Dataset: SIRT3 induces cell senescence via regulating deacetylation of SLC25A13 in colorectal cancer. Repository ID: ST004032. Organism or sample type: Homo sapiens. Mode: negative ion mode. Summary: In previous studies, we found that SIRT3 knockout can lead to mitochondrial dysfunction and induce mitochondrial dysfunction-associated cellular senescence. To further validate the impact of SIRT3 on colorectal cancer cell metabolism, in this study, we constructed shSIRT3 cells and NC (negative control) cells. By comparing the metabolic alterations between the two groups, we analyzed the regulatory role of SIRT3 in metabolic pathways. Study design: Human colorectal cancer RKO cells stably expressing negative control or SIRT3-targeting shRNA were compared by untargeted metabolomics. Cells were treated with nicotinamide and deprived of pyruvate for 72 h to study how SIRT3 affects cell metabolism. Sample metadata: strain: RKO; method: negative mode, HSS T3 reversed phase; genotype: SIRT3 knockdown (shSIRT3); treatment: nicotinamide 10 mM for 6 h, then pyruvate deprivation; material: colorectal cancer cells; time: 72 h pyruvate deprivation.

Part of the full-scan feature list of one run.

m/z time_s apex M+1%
322.237 754 2.6e5 -
672.494 754 2.6e5 -
788.518 754 2.2e5 -
138.029 754 2.2e5 -
162.901 754 2.1e5 -
161.081 754 2.0e5 -
426.170 754 1.9e5 -
309.242 754 1.9e5 -
123.900 754 1.9e5 -
541.332 754 1.6e5 -
507.288 754 1.6e5 -
144.978 754 1.6e5 -
388.154 755 1.7e6 29
326.232 755 8.6e5 -
94.003 755 3.0e5 -
287.221 755 2.4e5 -
157.085 755 2.1e5 -
112.013 755 1.9e5 -
103.002 755 1.6e5 -
299.258 755 1.8e6 -
251.128 755 1.3e6 -
323.170 755 5.8e5 -
164.034 755 1.9e5 -
115.013 755 1.6e5 -
397.305 756 1.5e6 -
345.242 756 2.3e5 -
115.879 756 1.8e5 -
399.183 756 1.6e5 -
183.933 757 1.0e6 -
531.164 757 3.0e5 -
213.014 757 2.6e5 -
215.127 757 2.3e5 -
104.024 758 3.0e5 -
196.024 758 2.5e5 -
106.042 758 1.9e5 -
141.018 758 1.7e5 -
91.028 760 2.0e5 -
134.045 761 1.8e6 -
152.033 761 1.6e5 -
205.965 762 5.0e5 -
132.922 763 2.1e6 -
118.925 763 2.9e5 -
751.529 763 1.5e5 -
85.002 764 1.4e6 -
319.226 764 1.4e6 17
134.045 766 1.7e6 -
257.211 767 6.2e5 -
132.922 768 2.1e6 -
342.263 768 3.2e5 -
401.141 769 1.2e6 23
205.936 769 1.9e5 -
106.035 769 1.7e5 -
141.018 769 1.6e5 -
301.216 770 1.4e6 17
131.035 770 1.2e6 -
191.056 770 1.0e6 -
580.492 770 2.0e5 59
91.028 770 1.9e5 -
138.029 772 1.6e5 -
271.227 773 1.5e6 -
255.195 774 6.3e5 -
91.028 774 2.5e5 -
283.227 775 2.8e5 -
517.185 776 5.4e5 -
377.141 776 3.1e5 -
196.970 777 2.9e5 -
203.938 777 2.7e5 -
409.310 777 1.8e5 -
130.039 778 1.2e6 -
131.035 778 1.2e6 10
194.972 778 5.5e5 -
750.524 778 2.5e5 -
275.010 778 2.5e5 -
141.019 778 1.6e5 -
277.216 779 1.7e5 -
297.242 780 1.2e6 22
523.347 780 7.6e5 34
416.243 780 4.4e5 -
94.003 780 3.9e5 -
343.226 780 2.8e5 -
373.237 780 2.3e5 -
141.019 782 2.0e5 -
131.035 783 8.9e5 -
134.045 785 1.6e6 -
225.221 786 2.5e5 -
131.035 787 1.5e6 -
120.055 787 9.1e5 -
371.152 787 6.8e5 -
339.214 787 3.0e5 -
383.254 787 2.8e5 -
166.060 787 1.9e5 -
141.018 787 1.6e5 -
354.149 788 4.7e5 -
91.028 788 2.9e5 -
115.914 788 2.2e5 -
227.200 788 1.7e5 -
446.375 788 1.6e5 -
118.925 789 3.4e5 -
374.232 791 1.8e6 27
376.248 791 1.6e6 25
319.226 791 1.4e6 25
335.222 791 1.4e6 -
317.211 791 1.2e6 -
388.248 791 6.7e5 -
360.217 791 5.7e5 -
690.393 791 5.5e5 46
358.238 791 4.4e5 -
390.227 791 3.0e5 -
401.162 791 2.6e5 -
136.890 791 2.3e5 -
118.039 792 1.3e6 -
172.061 792 1.1e6 -
186.077 792 9.9e5 -
122.034 792 9.7e5 -
171.066 792 9.3e5 -
90.008 792 7.1e5 -
225.088 792 5.4e5 -
333.206 792 5.1e5 -
360.253 792 5.1e5 -
149.045 792 4.4e5 -
120.018 792 4.2e5 -
150.029 792 3.7e5 -
164.045 792 3.7e5 -
144.055 792 3.7e5 -
404.243 792 3.6e5 -
210.077 792 3.6e5 -
218.067 792 3.5e5 -
349.237 792 3.4e5 -
159.029 792 3.3e5 -
431.336 792 3.2e5 -
160.061 792 3.1e5 -
158.045 792 3.0e5 -
183.066 792 2.9e5 -
285.242 792 2.6e5 -
327.289 792 2.4e5 -
165.040 792 2.3e5 -
182.045 792 2.2e5 -
151.024 792 2.2e5 -
148.061 792 2.1e5 -
97.002 792 2.1e5 -
89.013 792 2.0e5 -
356.261 792 1.9e5 -
126.018 792 1.8e5 -
105.044 792 1.7e5 -
224.093 792 1.7e5 -
216.087 792 1.6e5 -
230.067 792 1.6e5 -
103.002 792 1.5e5 -
180.040 792 1.5e5 -
136.013 792 1.5e5 -
112.013 792 1.5e5 -
142.927 793 1.6e6 -
370.277 793 1.3e6 26
326.232 793 1.2e6 19
121.050 793 1.2e6 -
101.932 793 1.2e6 -
377.271 793 1.0e6 22
165.018 793 9.8e5 -
114.932 793 9.6e5 -
163.061 793 8.3e5 -
722.511 793 7.4e5 36
213.088 793 7.2e5 -
380.165 793 6.7e5 -
231.930 793 6.6e5 -
198.077 793 6.1e5 -
690.601 793 5.8e5 41
464.313 793 5.8e5 17
133.922 793 5.6e5 -
98.937 793 4.9e5 -
108.018 793 4.6e5 -
175.061 793 4.4e5 -
200.092 793 4.0e5 -
764.521 793 3.9e5 -
78.957 793 3.4e5 -
188.056 793 3.4e5 -
187.061 793 3.3e5 -
173.045 793 3.2e5 -
212.093 793 3.2e5 -
196.061 793 3.1e5 -
741.524 793 3.0e5 -
750.539 793 2.7e5 -
237.088 793 2.7e5 -
200.056 793 2.6e5 -
96.836 793 2.6e5 -
123.900 793 2.6e5 -
313.164 793 2.6e5 -
701.530 793 2.5e5 -
281.211 793 2.5e5 -
141.019 793 2.4e5 -
299.258 793 2.4e5 -
169.050 793 2.4e5 -
227.104 793 2.3e5 -
343.248 793 2.2e5 -
174.077 793 2.1e5 -
232.083 793 2.1e5 -
762.503 793 2.0e5 -
207.087 793 2.0e5 -
249.098 793 1.9e5 -
189.077 793 1.9e5 -
137.045 793 1.9e5 -
